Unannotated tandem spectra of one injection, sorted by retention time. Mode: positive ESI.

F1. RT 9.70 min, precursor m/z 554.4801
[552.6436,49], [551.8983,100], [551.8499,36], [551.6226,32], [551.3731,38],
[545.0316,51], [543.8748,42], [543.3905,46], [538.3989,56], [516.5485,39],
[483.8618,44], [424.1117,41], [420.8984,40], [420.7782,38], [415.8451,43],
[362.9136,38], [348.7916,37], [341.2472,46], [289.9258,37], [289.9021,58],
[282.8804,56], [256.8235,39], [228.2367,38], [226.9518,36], [164.0755,45],
[158.9632,44]

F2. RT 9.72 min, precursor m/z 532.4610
[530.4355,33], [530.3726,57], [521.8704,35], [521.3724,43], [515.7031,44],
[495.8289,33], [489.8687,32], [489.4899,32], [465.2173,35], [435.3199,35],
[430.9174,37], [424.8907,35], [396.9389,42], [362.9255,68], [314.8609,37],
[297.3048,31], [257.1330,32], [232.1285,46], [226.9517,100], [215.1065,34],
[184.8866,35], [181.1566,32], [174.1518,32], [158.9669,32], [143.0758,57],
[127.1562,41], [117.0882,31], [110.0544,35]

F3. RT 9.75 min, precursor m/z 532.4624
[530.8680,40], [530.3803,44], [530.1105,36], [529.8784,37], [529.4017,34],
[529.3044,35], [521.8792,35], [521.6997,33], [499.8027,35], [497.3188,41],
[475.1424,35], [454.1118,33], [437.8025,36], [404.2520,37], [396.2813,41],
[395.7373,47], [385.7315,43], [362.9279,50], [290.2039,35], [288.9272,36],
[283.0513,39], [263.1448,39], [228.9500,33], [226.9508,100], [158.9618,57],
[151.1467,39], [144.0775,47], [133.9732,33]

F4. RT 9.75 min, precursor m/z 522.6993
[520.5828,85], [520.5444,51], [519.3796,46], [517.1823,46], [490.3008,64],
[486.9488,46], [465.2563,50], [456.8371,57], [453.3319,49], [421.1010,66],
[415.7480,56], [414.2683,45], [412.1890,46], [388.8474,50], [320.8572,50],
[306.8894,53], [282.0745,45], [272.3304,74], [270.3139,100], [268.9746,57],
[253.0901,72], [252.8757,47], [238.9054,53], [227.0898,49], [226.9549,47],
[223.8060,53], [200.9496,55], [184.8774,45]

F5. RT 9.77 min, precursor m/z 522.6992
[520.5845,100], [520.5035,33], [520.2791,31], [488.3121,31], [474.8615,43],
[456.8338,55], [456.4823,33], [454.8171,37], [431.9851,29], [413.2613,30],
[388.8532,43], [385.1880,37], [333.1177,31], [320.8677,50], [300.8609,29],
[288.9177,31], [278.0255,32], [269.2070,32], [256.2697,32], [252.8786,65],
[227.9789,37], [226.9508,33], [209.0819,33], [199.1318,33], [184.8895,55],
[166.0934,32], [133.0879,35], [111.1145,28]

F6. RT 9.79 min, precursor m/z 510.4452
[510.4385,9], [508.8805,10], [508.5811,100], [508.3641,8], [507.6064,9],
[499.8552,13], [499.3567,13], [497.4574,7], [479.2079,10], [475.3038,10],
[474.3152,7], [471.1047,7], [466.1677,8], [464.9954,8], [450.1900,8],
[443.2081,8], [411.4709,8], [348.0050,9], [329.2444,7], [308.8861,12],
[288.9312,8], [276.1604,9], [254.1395,9], [232.1231,8], [226.9554,14],
[173.1531,9], [133.0833,7], [121.0383,7]

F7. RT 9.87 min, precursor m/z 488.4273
[486.7858,81], [486.3600,70], [486.2864,78], [485.4344,72], [485.3288,100],
[485.2838,69], [482.9034,67], [477.8586,86], [477.3287,88], [470.3823,69],
[467.3659,67], [455.9113,80], [455.3888,66], [429.2376,67], [418.8820,73],
[380.2671,77], [361.2663,67], [355.8400,86], [351.7002,69], [351.2012,78],
[346.1540,78], [323.2103,69], [303.8878,81], [260.2922,62], [254.1430,95],
[216.9242,86], [185.0721,77], [158.9641,73]

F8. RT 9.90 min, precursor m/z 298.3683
[288.8081,67], [281.0553,95], [279.2699,61], [270.8834,69], [259.0251,66],
[257.2563,51], [239.2310,59], [184.8855,79], [171.1757,100]

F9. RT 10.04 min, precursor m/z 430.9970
[429.3175,9], [429.2556,10], [388.8578,9], [361.1201,9], [340.1060,9],
[320.8649,5], [311.3064,6], [311.2977,9], [226.9493,100], [210.2519,11],
[184.8833,7], [169.0430,11], [158.9625,26], [144.9798,10]

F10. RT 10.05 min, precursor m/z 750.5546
[748.8739,8], [747.4695,8], [712.3851,34], [711.4979,9], [711.3787,52],
[710.3904,57], [709.3791,100], [695.6885,9], [687.4199,8], [632.4241,8],
[628.3519,9], [622.3354,9], [618.7413,8], [588.7061,7], [551.0105,8],
[542.3189,8], [534.8787,10], [498.9088,10], [495.5681,10], [494.5547,18],
[329.2500,9], [289.1513,11], [226.9399,10], [226.7996,12], [158.9610,14],
[155.0028,8], [151.1422,10], [135.0072,7]

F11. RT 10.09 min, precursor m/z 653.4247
[653.4282,20], [622.2927,12], [621.2702,18], [595.2856,16], [594.2817,18],
[593.2732,46], [590.2422,13], [581.2684,22], [580.2617,60], [579.2632,100],
[574.9103,9], [561.2452,17], [550.2521,10], [536.2692,10], [535.2693,39],
[518.3607,10], [506.2639,11], [505.2521,12], [504.2447,10], [503.2414,31],
[481.2459,11], [480.2490,27], [479.2365,30], [467.2339,10], [465.2263,42],
[450.2612,9], [226.9533,20], [207.1927,11]

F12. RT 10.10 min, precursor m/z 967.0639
[917.9564,8], [840.8662,9], [826.8046,7], [789.4188,7], [786.8321,8],
[627.3842,8], [577.2412,9], [497.5950,8], [496.5759,16], [496.2984,13],
[495.5694,32], [495.4842,7], [495.3779,8], [495.2946,30], [494.5649,100],
[493.5945,9], [489.2844,9], [462.8651,8], [430.9274,11], [430.9001,7],
[413.2603,7], [378.9034,8], [356.9305,9], [242.9378,7], [226.9528,12],
[216.9241,8], [172.0341,8], [158.9646,15]

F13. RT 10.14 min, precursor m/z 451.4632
[449.3636,23], [449.1852,19], [448.3430,24], [431.3438,24], [419.2495,26],
[414.2548,21], [413.2621,100], [410.2887,21], [409.2654,20], [407.3393,20],
[390.2319,22], [385.1796,28], [381.2737,23], [355.7994,21], [318.9106,24],
[315.8404,19], [301.7863,32], [261.0156,24], [259.1349,22], [258.2899,30],
[241.1378,18], [210.0929,23], [189.0188,23], [188.9805,20], [184.8911,19],
[178.9854,26], [144.9939,30], [139.1543,27]

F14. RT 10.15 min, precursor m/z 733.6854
[730.9500,93], [730.4204,63], [670.4526,72], [588.4493,69], [585.3879,87],
[575.2678,80], [560.8679,98], [520.9460,65], [498.8961,69], [495.5825,70],
[494.5650,100], [492.5380,76], [434.8890,80], [431.9143,69], [430.9120,80],
[426.8134,67], [413.2608,85], [404.8369,87], [362.9218,65], [361.3540,65],
[309.8987,69], [291.2086,85], [263.1161,65], [261.1475,83], [226.9572,67],
[158.9670,96], [120.9857,100], [93.8747,100]

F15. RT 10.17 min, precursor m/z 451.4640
[449.3470,23], [449.1961,27], [448.3184,20], [430.9344,24], [413.3454,29],
[413.2594,100], [413.2079,19], [410.0022,25], [409.2168,21], [401.8231,19],
[385.1805,19], [371.1605,37], [368.9821,23], [368.8178,20], [366.2083,20],
[363.2970,19], [314.8507,20], [280.2993,23], [263.2031,22], [259.0210,20],
[242.9193,26], [232.8965,20], [226.9536,23], [204.2382,18], [196.1686,19],
[190.9030,20], [180.1404,24], [130.1516,19]

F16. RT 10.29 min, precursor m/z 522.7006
[520.5842,100], [520.3916,36], [520.3371,25], [519.8288,24], [517.5400,22],
[507.4083,30], [504.1367,25], [495.7758,24], [489.8251,23], [489.0019,25],
[481.5277,24], [480.5120,28], [456.8286,25], [455.3531,23], [413.2655,31],
[388.8553,34], [388.2567,24], [362.9202,24], [345.6622,30], [320.8668,68],
[270.3133,37], [254.8789,24], [235.1401,23], [227.0869,25], [216.9210,37],
[208.8140,22], [195.2387,29], [184.8847,39]

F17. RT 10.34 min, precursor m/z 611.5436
[609.9008,38], [609.6656,31], [609.4425,46], [609.2669,33], [608.9310,29],
[608.7610,39], [608.3953,34], [600.4354,32], [600.3256,28], [582.4009,34],
[541.8217,30], [488.8741,36], [476.8660,28], [475.1597,40], [430.9144,31],
[399.1979,27], [365.9340,31], [350.1944,26], [337.1681,26], [336.9324,33],
[301.7065,34], [272.1892,30], [250.1165,30], [226.9516,100], [217.1458,31],
[200.9516,52], [185.1318,37], [163.1414,27]

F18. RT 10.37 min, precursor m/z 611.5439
[609.6739,30], [608.6141,47], [608.3892,37], [582.4020,38], [579.3755,28],
[576.3739,42], [530.2902,30], [498.8964,27], [472.9135,32], [469.8140,27],
[449.8185,28], [447.9221,27], [446.9235,27], [442.8730,25], [401.1378,27],
[388.7711,31], [380.8932,29], [378.8976,27], [360.2542,29], [336.9568,59],
[330.7391,27], [327.8790,35], [306.9051,25], [252.8721,26], [226.9502,100],
[214.1479,28], [205.1183,25], [200.9492,51]

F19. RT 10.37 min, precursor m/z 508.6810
[506.5638,100], [474.4147,51], [469.3395,59], [466.4899,80], [461.1924,54],
[453.2183,79], [450.9883,53], [449.2910,54], [443.8744,63], [422.2214,67],
[377.0540,56], [373.1669,57], [371.1418,51], [320.8364,54], [312.8345,51],
[308.8803,66], [307.8983,74], [306.8934,53], [296.2565,54], [268.3032,61],
[262.9033,51], [248.8691,57], [240.1563,51], [184.8831,71], [174.1391,57],
[167.0101,79], [158.9613,54], [107.0853,80]

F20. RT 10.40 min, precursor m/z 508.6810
[506.5626,58], [505.4314,54], [471.7919,41], [442.3372,43], [441.3417,44],
[441.1494,40], [438.1742,41], [410.1521,39], [389.1678,38], [374.8663,38],
[372.1546,35], [371.1629,100], [362.9299,41], [360.3527,43], [308.3246,39],
[307.9054,49], [306.8901,37], [305.9774,43], [294.9463,46], [285.0106,57],
[256.3015,44], [256.2706,96], [241.2741,39], [200.9557,37], [182.9051,43],
[175.1543,40], [154.0577,37], [150.1066,41]

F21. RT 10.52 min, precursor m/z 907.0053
[905.3914,9], [903.5489,13], [850.4896,10], [774.2441,13], [770.8540,58],
[703.8862,10], [702.8564,29], [638.8654,10], [636.8801,10], [635.8815,21],
[634.8787,32], [634.7775,10], [566.8926,18], [512.2436,9], [498.9015,12],
[493.3156,10], [451.3220,10], [444.8683,12], [430.9153,38], [362.9260,32],
[296.0440,10], [295.0894,12], [294.9425,20], [245.1034,12], [242.9226,9],
[226.9527,100], [226.1524,10], [158.9657,18]

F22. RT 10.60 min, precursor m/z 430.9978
[430.9942,7], [429.3709,10], [429.3357,7], [411.3582,6], [365.2005,6],
[354.2325,6], [320.8632,8], [231.0541,6], [227.9458,7], [226.9511,100],
[222.9707,9], [202.9551,7], [195.1696,9], [158.9628,25], [147.1105,5]

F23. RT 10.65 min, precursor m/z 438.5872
[436.3771,28], [436.3439,26], [435.2191,26], [417.2849,42], [406.2286,40],
[400.0592,27], [373.1696,30], [371.2154,27], [371.1639,100], [369.2320,31],
[367.2195,39], [363.3362,26], [346.7948,31], [345.8484,35], [337.1110,31],
[335.3266,32], [322.8041,33], [304.9691,30], [301.2136,70], [301.1756,30],
[242.9156,30], [227.9552,30], [226.9539,41], [219.9621,26], [210.0877,26],
[123.1208,29]

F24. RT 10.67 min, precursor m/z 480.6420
[478.5266,38], [478.3318,35], [478.2361,36], [450.7383,36], [445.7036,39],
[443.3330,41], [441.2886,100], [439.2070,37], [437.0410,37], [414.1550,38],
[413.2645,38], [402.2779,34], [371.1586,36], [366.8922,37], [343.2245,42],
[287.7682,40], [279.1949,40], [270.3011,41], [257.2641,85], [256.2946,36],
[256.2723,34], [242.2793,64], [241.8482,36], [226.9498,70], [216.9172,35],
[215.0629,39], [209.0729,40], [189.0761,36]

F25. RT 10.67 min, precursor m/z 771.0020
[639.4786,7], [637.1406,7], [634.8884,17], [568.8891,7], [566.9636,7],
[566.8942,7], [502.4384,7], [500.8890,7], [499.9081,9], [498.8994,29],
[430.9108,45], [407.2184,7], [404.9526,7], [375.2509,7], [364.9321,10],
[362.9220,24], [356.0544,7], [333.1534,6], [302.0800,7], [301.1779,7],
[298.9304,7], [296.1602,7], [294.9412,7], [226.9493,100], [184.1475,7],
[160.8744,7], [158.9626,35], [111.1134,8]

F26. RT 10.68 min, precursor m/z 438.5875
[436.7248,34], [408.1949,34], [406.2191,32], [395.3328,38], [377.3394,31],
[374.1685,28], [372.1633,50], [371.1539,100], [369.2692,43], [357.1292,33],
[337.8007,32], [329.3214,44], [313.1192,33], [302.2288,34], [301.2090,34],
[286.3083,36], [259.0803,30], [236.0320,35], [226.9490,28], [216.9201,38],
[185.8857,30], [184.2124,36], [135.0092,45], [85.9160,43]

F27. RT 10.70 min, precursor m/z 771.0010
[768.7991,10], [721.3774,10], [707.0870,12], [704.4383,10], [635.8830,15],
[634.8850,15], [566.8851,50], [564.9093,11], [541.8222,9], [539.3930,10],
[498.8947,50], [494.5627,12], [462.2867,10], [431.9266,10], [430.9140,56],
[420.8849,11], [411.3494,11], [362.9223,28], [362.8649,11], [306.8861,10],
[295.0278,10], [294.9355,14], [267.0820,9], [227.9535,11], [226.9495,100],
[158.9609,27], [156.9510,10], [108.0843,12]

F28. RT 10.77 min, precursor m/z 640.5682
[638.9936,53], [638.4626,100], [637.9758,65], [618.3796,33], [606.3952,32],
[600.8731,42], [598.3148,35], [583.5073,34], [507.1394,65], [437.1833,38],
[418.8181,44], [404.9093,42], [371.1611,37], [362.9202,31], [336.9241,33],
[331.2425,36], [322.3425,35], [301.7125,36], [301.2234,33], [301.1923,31],
[296.3320,38], [278.2844,36], [243.9398,31], [232.9880,31], [226.9482,53],
[225.1363,33], [178.9807,31], [158.9651,62]

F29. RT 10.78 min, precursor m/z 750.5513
[747.8380,7], [747.4855,7], [713.3888,10], [712.3744,22], [711.3788,40],
[710.3824,52], [709.3778,100], [693.3370,7], [686.4252,9], [616.3870,8],
[588.9521,7], [576.7490,7], [547.8196,7], [526.8315,7], [510.7633,7],
[494.5528,7], [482.8044,7], [435.2256,6], [430.9186,10], [417.9755,7],
[383.0714,7], [362.9261,10], [347.8455,10], [345.8959,6], [341.3181,7],
[316.3325,7], [226.9526,18], [125.0959,7]

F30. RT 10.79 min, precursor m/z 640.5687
[638.9813,61], [638.6885,64], [638.4737,62], [637.9743,67], [637.4122,36],
[632.4098,48], [611.4167,29], [566.9799,27], [507.1356,32], [474.7235,27],
[434.9565,35], [388.2738,34], [367.1813,29], [363.9395,27], [332.9730,31],
[273.1991,25], [272.1968,25], [268.9691,27], [259.9692,30], [242.9187,38],
[231.1906,29], [226.9493,100], [199.1347,34], [195.1004,28], [188.8908,27],
[173.1455,28], [158.9618,77], [121.0999,26]

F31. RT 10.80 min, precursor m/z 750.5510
[747.6227,4], [747.5366,7], [746.8386,5], [746.5181,10], [720.4766,5],
[713.3829,6], [712.3774,18], [711.3810,51], [710.3807,55], [709.3772,100],
[707.3636,4], [701.6807,4], [656.3079,5], [653.3132,5], [616.3823,5],
[615.3729,4], [584.9465,4], [582.6049,4], [508.5754,4], [495.5560,4],
[479.1173,4], [388.8543,4], [383.3214,4], [362.9142,6], [294.9398,9],
[273.1761,4], [226.9479,13], [214.1163,4]

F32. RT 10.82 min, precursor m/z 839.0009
[772.8283,7], [770.8438,15], [702.8661,15], [636.4943,8], [634.8806,21],
[630.2739,7], [601.8445,7], [589.3339,7], [567.8920,9], [566.8904,24],
[554.7727,7], [524.8421,7], [498.9069,11], [494.2538,7], [480.5509,8],
[457.7589,7], [438.5160,6], [432.9164,13], [430.9157,19], [405.9073,7],
[399.3028,9], [363.9353,8], [362.9214,15], [294.9511,9], [228.9475,9],
[227.9579,6], [226.9494,100], [158.9645,23]

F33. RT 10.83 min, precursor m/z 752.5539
[749.4978,7], [713.3839,17], [712.5641,7], [712.3760,20], [711.5129,6],
[711.3796,39], [710.3816,38], [709.3760,100], [709.2754,6], [708.9415,7],
[708.3747,7], [696.3571,6], [695.3506,18], [694.3384,9], [686.7505,8],
[685.7199,6], [685.4273,6], [653.3287,6], [618.8183,6], [618.7314,7],
[618.4492,6], [543.4874,8], [447.1385,6], [362.9294,6], [340.9176,6],
[313.8388,7], [303.8958,6], [226.9481,20]

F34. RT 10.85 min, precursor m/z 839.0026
[772.4897,5], [743.3770,6], [706.1772,6], [703.8892,8], [703.8523,11],
[702.8605,25], [680.5020,5], [635.8580,5], [634.8719,9], [626.8403,5],
[589.5456,5], [566.8837,21], [514.1099,6], [504.3873,5], [498.9021,18],
[453.7477,6], [446.8769,6], [445.3385,6], [430.9124,30], [429.1065,5],
[388.8591,7], [362.9213,17], [294.9351,6], [229.9510,5], [227.0151,7],
[226.9488,100], [167.1103,9], [158.9617,22]

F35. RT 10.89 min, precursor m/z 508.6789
[506.5671,72], [505.8071,31], [505.5744,30], [505.5163,26], [489.9023,30],
[474.3037,31], [470.1736,31], [456.8323,26], [439.1513,100], [432.8098,30],
[415.7785,26], [387.3807,26], [373.7239,30], [371.1575,78], [354.8743,27],
[349.3216,38], [311.0290,29], [306.8970,91], [296.3079,28], [284.2895,28],
[271.3132,30], [270.3189,55], [256.3025,30], [226.9470,46], [198.8488,40],
[180.0318,28], [95.0821,33], [71.9939,29]

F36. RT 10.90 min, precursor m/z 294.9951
[293.2450,13], [293.1746,10], [293.1392,6], [292.1570,7], [227.9543,8],
[226.9490,63], [225.8332,5], [203.1797,7], [160.1315,15], [158.9623,100],
[137.1316,7], [135.9874,5], [125.1319,5], [90.9730,5]

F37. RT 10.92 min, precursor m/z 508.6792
[506.8470,26], [506.5549,30], [506.3730,25], [505.3210,27], [501.7635,23],
[475.2390,20], [474.3414,22], [453.7851,35], [440.1574,23], [439.1465,29],
[409.1855,21], [407.2113,21], [392.3740,20], [371.2188,21], [371.1562,33],
[307.1552,22], [306.8931,28], [297.2784,20], [294.9395,22], [294.1471,20],
[285.2445,20], [284.3257,20], [270.9699,19], [270.3086,21], [269.9848,21],
[256.3016,19], [226.9536,100], [135.0535,20]

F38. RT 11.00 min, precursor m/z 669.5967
[667.6352,9], [667.4879,9], [645.8566,9], [600.8925,9], [599.4543,10],
[584.3585,9], [566.8915,18], [554.8708,11], [537.2143,10], [508.3240,9],
[500.9077,11], [498.8923,9], [488.2329,9], [469.9263,9], [465.2143,10],
[437.1765,10], [430.9085,36], [362.9225,41], [311.2878,10], [294.9437,26],
[283.2642,9], [275.2187,10], [243.9522,15], [226.9489,100], [223.1222,9],
[167.0668,9], [158.9637,18], [99.0777,13]

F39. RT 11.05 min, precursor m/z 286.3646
[284.3332,100], [284.2877,40], [268.3033,67], [268.2498,44], [264.2686,43],
[259.1370,61], [245.0181,45], [243.8811,82], [243.1464,48], [218.9162,54],
[217.1067,52], [198.0982,56], [148.9638,67], [141.1674,55], [135.1191,50],
[116.0730,49], [107.0758,46]

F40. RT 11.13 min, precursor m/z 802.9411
[801.3983,8], [796.7686,9], [770.8734,9], [732.5409,9], [670.4571,10],
[634.8818,10], [567.9163,10], [566.8806,12], [545.5970,8], [530.8374,10],
[522.5663,8], [500.9059,8], [498.8981,25], [475.3661,8], [472.8961,10],
[471.4215,8], [441.3011,11], [430.9102,28], [413.2786,9], [388.8823,9],
[362.9227,18], [336.9250,8], [314.1393,10], [241.0801,11], [231.1909,12],
[226.9512,100], [184.8945,11], [158.9633,29]

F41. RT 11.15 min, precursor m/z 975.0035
[913.8607,8], [911.9606,9], [906.8338,11], [884.9456,9], [839.8427,14],
[838.8386,27], [824.4824,8], [770.8635,11], [710.4140,9], [702.8600,22],
[661.8694,8], [635.8839,13], [634.8702,25], [566.8830,29], [524.6125,9],
[522.5889,10], [498.9485,8], [494.5807,10], [479.3590,7], [438.5020,24],
[430.9100,30], [384.9104,8], [362.9236,39], [294.9394,13], [243.9319,7],
[242.9259,8], [226.9510,100], [158.9652,14]

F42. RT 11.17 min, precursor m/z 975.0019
[906.8149,12], [865.7697,10], [840.8489,9], [838.8314,27], [809.3475,11],
[800.9282,10], [702.9467,13], [702.8520,32], [602.8837,11], [602.4831,9],
[566.8906,11], [565.8318,9], [555.3716,11], [522.5865,10], [498.9311,10],
[498.8955,14], [494.6007,11], [494.5649,12], [441.2970,9], [430.9167,34],
[362.9247,40], [294.9525,16], [285.8294,11], [226.9509,100], [226.7890,11],
[158.9628,13], [144.0095,14], [113.1077,10]

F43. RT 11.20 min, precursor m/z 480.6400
[478.9920,60], [478.5245,41], [478.4883,43], [478.3795,68], [473.3914,42],
[446.2701,46], [443.3243,41], [434.8965,59], [433.3374,44], [425.3462,46],
[419.3261,53], [392.0218,45], [360.9521,48], [348.0223,43], [340.1963,70],
[335.1497,55], [326.1252,45], [291.2244,46], [285.2477,45], [273.1808,52],
[256.3107,64], [256.2690,45], [240.2629,44], [229.0333,51], [228.2299,47],
[227.1398,44], [226.9498,100], [88.0399,42]

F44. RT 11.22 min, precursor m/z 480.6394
[478.5331,100], [477.2671,64], [456.8395,54], [441.3242,43], [437.5203,58],
[413.2530,57], [409.2898,46], [385.6539,53], [335.6536,68], [257.2957,46],
[256.2948,68], [256.2610,46], [255.2886,49], [254.2816,50], [254.0500,55],
[243.2797,59], [242.2789,47], [236.1111,53], [229.2719,67], [228.2696,55],
[226.9499,49], [199.2179,49], [102.0903,53]

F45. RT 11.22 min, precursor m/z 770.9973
[754.6151,9], [733.5532,8], [710.6232,8], [703.8965,9], [702.8641,11],
[634.8702,13], [568.8955,18], [567.8875,11], [566.8841,38], [504.3613,8],
[499.9081,18], [498.9016,39], [463.3063,8], [430.9131,47], [403.2090,8],
[397.2332,11], [362.9218,22], [331.1877,9], [328.7331,12], [311.8528,10],
[263.1253,10], [243.1160,8], [226.9503,100], [222.0258,8], [218.9173,9],
[212.0090,9], [207.9488,9], [158.9635,20]

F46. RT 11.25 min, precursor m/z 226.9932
[225.1404,8], [225.0630,7], [209.1033,7], [191.8984,6], [184.8856,11],
[183.0596,8], [176.9694,7], [161.9730,23], [159.9651,19], [158.9630,100],
[149.9514,6], [146.1138,8], [143.9580,13], [139.9852,8], [129.0945,7],
[122.0571,6], [117.9544,9], [111.0786,7], [107.0819,7], [98.9555,7],
[90.9744,24]

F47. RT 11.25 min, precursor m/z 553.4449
[551.6290,25], [550.6247,40], [515.2905,7], [510.5607,4], [509.5466,5],
[508.5500,6], [499.2815,5], [498.2793,39], [497.6018,4], [497.2772,100],
[494.9381,4], [458.3322,4], [452.0441,4], [441.2200,9], [430.9037,4],
[420.8807,5], [394.3141,4], [352.8904,6], [347.1724,4], [340.3612,4],
[329.1760,3], [312.3052,4], [226.9531,8], [224.0312,3], [216.9247,4],
[208.1231,3], [184.9709,4], [181.0859,4]

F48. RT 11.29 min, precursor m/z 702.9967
[701.3865,7], [700.4970,10], [699.4957,8], [698.9842,6], [697.2371,5],
[669.9606,7], [669.4663,10], [663.4595,5], [634.8729,8], [567.8860,7],
[566.8847,28], [527.3885,4], [503.3242,4], [499.8987,5], [498.9019,20],
[432.9142,6], [431.9188,8], [430.9136,100], [412.3022,5], [362.9256,32],
[347.1841,5], [333.1384,5], [294.9421,12], [291.1908,4], [266.2005,4],
[226.9508,61], [186.8815,4], [158.9654,23]

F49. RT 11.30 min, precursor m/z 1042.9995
[1040.6357,9], [977.1883,9], [907.9941,9], [906.8211,18], [893.8317,9],
[863.6054,8], [838.9293,9], [838.8335,30], [807.8205,10], [772.8505,9],
[770.8525,14], [702.8773,13], [637.7498,9], [628.0074,10], [623.3083,9],
[498.8973,17], [472.8941,9], [430.9166,58], [425.0306,9], [365.9301,8],
[362.9273,40], [294.9369,18], [262.1863,8], [252.8699,10], [226.9506,100],
[171.8137,10], [158.9641,17], [95.8934,11]

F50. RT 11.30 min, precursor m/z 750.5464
[750.5415,6], [748.8227,6], [747.8615,6], [728.8385,7], [712.5279,6],
[712.3854,25], [711.4977,8], [711.3821,57], [710.3899,46], [709.3783,100],
[700.4045,6], [632.4387,7], [631.4339,9], [546.8276,5], [519.2441,5],
[498.9227,6], [474.7481,6], [443.9409,5], [430.9428,5], [375.1659,6],
[362.9275,6], [349.2043,6], [321.2633,6], [306.8924,6], [263.1636,6],
[226.9486,22], [175.0398,6], [158.9646,13]

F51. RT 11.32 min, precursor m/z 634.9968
[633.4208,10], [632.5687,5], [632.4393,8], [631.4304,11], [616.6620,5],
[599.8865,8], [566.8860,8], [534.5684,5], [498.8982,21], [432.9123,10],
[431.9118,20], [430.9131,87], [400.9568,6], [363.9261,14], [362.9247,80],
[362.8749,7], [361.3374,5], [325.8301,5], [305.2066,7], [294.9390,16],
[282.3140,6], [244.9648,5], [228.9533,8], [226.9503,100], [192.0748,6],
[179.0696,7], [158.9627,39], [156.9994,5]

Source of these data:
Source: Cyanobacteria
Mass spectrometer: maXis
Preparation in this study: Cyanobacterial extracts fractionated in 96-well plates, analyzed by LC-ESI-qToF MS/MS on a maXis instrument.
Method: LC-ESI-qToF MS/MS, maXis
Data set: Cyanobacteria
